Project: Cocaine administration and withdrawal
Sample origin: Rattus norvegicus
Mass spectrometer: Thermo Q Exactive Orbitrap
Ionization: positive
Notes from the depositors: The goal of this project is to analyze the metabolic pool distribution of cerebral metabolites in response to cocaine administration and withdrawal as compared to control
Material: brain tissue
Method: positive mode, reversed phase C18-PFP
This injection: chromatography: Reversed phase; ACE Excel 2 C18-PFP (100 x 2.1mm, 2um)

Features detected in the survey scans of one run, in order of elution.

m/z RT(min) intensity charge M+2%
215.1 0.59 8.4e4 - -
112.2 0.59 3.6e4 - -
472.6 0.59 3.6e4 - -
298.3 0.59 3.5e4 - -
282.9 0.59 3.4e4 - -
173.1 0.59 3.3e4 - -
320.9 0.60 2.9e4 - -
556.8 0.60 2.8e4 - -
802.3 0.60 2.6e4 - -
628.9 0.60 3.0e4 - -
540.6 0.60 2.9e4 - -
81.2 0.60 2.7e4 - -
927.4 0.60 2.7e4 - -
625.9 0.60 2.6e4 - -
542.8 0.61 3.9e4 - -
80.3 0.61 3.3e4 - -
739.8 0.61 3.2e4 - -
941.6 0.61 3.0e4 - -
168.3 0.62 9.1e4 - -
85.1 0.62 8.4e4 - -
630.8 0.62 6.9e4 - -
394.8 0.62 6.5e4 - -
310.9 0.62 5.1e4 - -
621.6 0.62 4.7e4 - -
655.3 0.62 4.2e4 - -
528.8 0.62 4.1e4 - -
200.1 0.62 3.6e4 - -
934.9 0.62 3.3e4 - -
626.8 0.62 3.2e4 - -
803.0 0.62 3.2e4 - -
895.5 0.62 3.0e4 - -
755.7 0.62 2.6e4 - -
478.7 0.62 1.2e5 - -
562.7 0.62 1.2e5 - -
646.7 0.62 1.2e5 - -
243.0 0.62 1.1e5 - -
442.7 0.62 9.4e4 - -
171.0 0.62 9.4e4 - -
594.7 0.62 8.7e4 1 -
730.7 0.62 8.6e4 - -
526.6 0.62 7.8e4 1 -
587.7 0.62 7.7e4 1 -
580.7 0.62 6.8e4 - -
610.7 0.62 6.3e4 - -
159.1 0.62 6.3e4 - -
714.6 0.62 6.3e4 1 -
596.8 0.62 6.2e4 - -
462.8 0.62 5.9e4 - -
687.7 0.62 5.9e4 - -
619.6 0.62 5.8e4 - -
277.0 0.62 5.2e4 - -
698.5 0.62 5.2e4 - -
519.9 0.62 5.1e4 - -
360.6 0.62 5.0e4 - -
766.5 0.62 4.8e4 - -
589.9 0.62 4.7e4 - -
950.6 0.62 4.6e4 - -
882.9 0.62 4.6e4 - -
680.8 0.62 4.6e4 1 -
344.9 0.62 4.3e4 - -
688.7 0.62 4.2e4 - -
750.7 0.62 4.2e4 - -
936.9 0.62 4.1e4 1 -
713.9 0.62 4.1e4 - -
887.8 0.62 3.6e4 - -
697.6 0.62 3.6e4 - -
740.8 0.62 2.9e4 - -
943.7 0.62 2.8e4 - -
665.7 0.62 2.6e4 - -
410.7 0.63 1.2e5 - -
193.0 0.63 8.2e4 - -
662.7 0.63 8.1e4 1 -
367.9 0.63 7.9e4 - -
109.0 0.63 7.2e4 - -
451.9 0.63 7.1e4 - -
603.7 0.63 7.0e4 1 -
671.6 0.63 6.8e4 1 -
614.8 0.63 6.4e4 1 -
814.5 0.63 6.4e4 1 -
564.8 0.63 6.0e4 - -
678.5 0.63 5.7e4 - -
746.7 0.63 5.6e4 1 -
512.7 0.63 5.4e4 - -
535.9 0.63 5.3e4 - -
496.7 0.63 5.1e4 - -
784.1 0.63 4.7e4 - -
384.0 0.63 4.6e4 - -
656.8 0.63 4.5e4 - -
961.4 0.63 4.5e4 - -
971.0 0.63 4.4e4 - -
945.0 0.63 4.1e4 - -
503.9 0.63 4.0e4 - -
703.7 0.63 4.0e4 - -
632.6 0.63 3.9e4 - -
97.1 0.63 3.8e4 - -
571.0 0.63 3.8e4 - -
968.1 0.63 3.7e4 - -
780.3 0.63 3.4e4 - -
428.8 0.63 3.4e4 - -
707.4 0.63 3.3e4 - -
776.5 0.63 3.3e4 - -
775.6 0.63 3.3e4 - -
934.0 0.63 3.1e4 - -
573.1 0.63 2.9e4 - -
721.6 0.63 2.9e4 - -
529.7 0.63 2.9e4 - -
554.7 0.63 2.9e4 - -
982.6 0.63 2.9e4 - -
926.3 0.63 2.8e4 - -
680.0 0.63 2.8e4 - -
494.0 0.63 2.6e4 - -
232.1 0.63 1.0e5 - -
296.9 0.63 9.7e4 - -
647.5 0.63 8.9e4 1 -
284.0 0.63 6.7e4 - -
689.6 0.63 6.5e4 1 -
677.1 0.63 6.0e4 - -
873.8 0.63 5.6e4 - -
866.7 0.63 5.5e4 - -
946.4 0.63 5.4e4 - -
841.9 0.63 5.4e4 1 -
627.9 0.63 5.4e4 - -
698.8 0.63 5.3e4 - -
810.2 0.63 4.8e4 - -
782.3 0.63 4.8e4 - -
684.4 0.63 4.8e4 - -
666.7 0.63 4.7e4 1 -
734.5 0.63 4.7e4 1 -
819.3 0.63 4.7e4 - -
571.6 0.63 4.6e4 - -
785.1 0.63 4.5e4 - -
639.1 0.63 4.5e4 - -
865.9 0.63 4.4e4 - -
520.2 0.63 4.4e4 - -
712.7 0.63 4.4e4 - -
717.8 0.63 4.3e4 - -
608.9 0.63 4.3e4 - -
575.9 0.63 4.3e4 - -
605.7 0.63 4.2e4 - -
555.8 0.63 4.0e4 - -
458.8 0.63 4.0e4 - -
978.6 0.63 4.0e4 1 -
514.8 0.63 4.0e4 - -
630.0 0.63 3.9e4 - -
856.5 0.63 3.9e4 - -
645.9 0.63 3.9e4 - -
561.9 0.63 3.7e4 - -
797.6 0.63 3.7e4 - -
567.7 0.63 3.7e4 - -
757.1 0.63 3.7e4 - -
949.7 0.63 3.6e4 - -
780.9 0.63 3.6e4 - -
890.0 0.63 3.4e4 - -
537.8 0.63 3.4e4 - -
560.6 0.63 3.3e4 - -
641.2 0.63 3.3e4 - -
420.0 0.63 3.0e4 - -
670.3 0.63 2.8e4 - -
246.3 0.64 9.7e4 - -
763.5 0.64 9.1e4 1 -
728.4 0.64 9.0e4 - -
768.3 0.64 8.7e4 1 -
877.9 0.64 8.2e4 - -
860.9 0.64 8.0e4 1 -
906.8 0.64 7.8e4 1 -
985.8 0.64 7.8e4 - -
870.9 0.64 7.7e4 1 -
827.1 0.64 7.7e4 1 -
951.7 0.64 7.6e4 1 -
761.1 0.64 7.5e4 1 -
685.0 0.64 7.4e4 - -
938.9 0.64 7.3e4 1 30
883.7 0.64 7.2e4 1 -
823.1 0.64 6.9e4 - -
875.9 0.64 6.6e4 1 -
227.2 0.64 6.5e4 - -
706.7 0.64 6.4e4 - -
628.7 0.64 6.4e4 - -
798.4 0.64 6.3e4 - -
709.0 0.64 6.3e4 - -
937.4 0.64 6.0e4 - -
658.7 0.64 6.0e4 - -
733.5 0.64 6.0e4 - -
843.6 0.64 6.0e4 1 -
813.9 0.64 5.9e4 1 -
999.6 0.64 5.9e4 - -
816.5 0.64 5.9e4 1 -
799.2 0.64 5.8e4 - -
725.1 0.64 5.8e4 - -
811.3 0.64 5.8e4 - -
921.8 0.64 5.7e4 - -
846.0 0.64 5.7e4 1 -
660.9 0.64 5.6e4 - -
885.4 0.64 5.5e4 - -
904.4 0.64 5.5e4 1 -
891.8 0.64 5.5e4 - -
996.2 0.64 5.4e4 1 -
773.1 0.64 5.4e4 - -
896.2 0.64 5.4e4 1 -
959.7 0.64 5.4e4 1 -
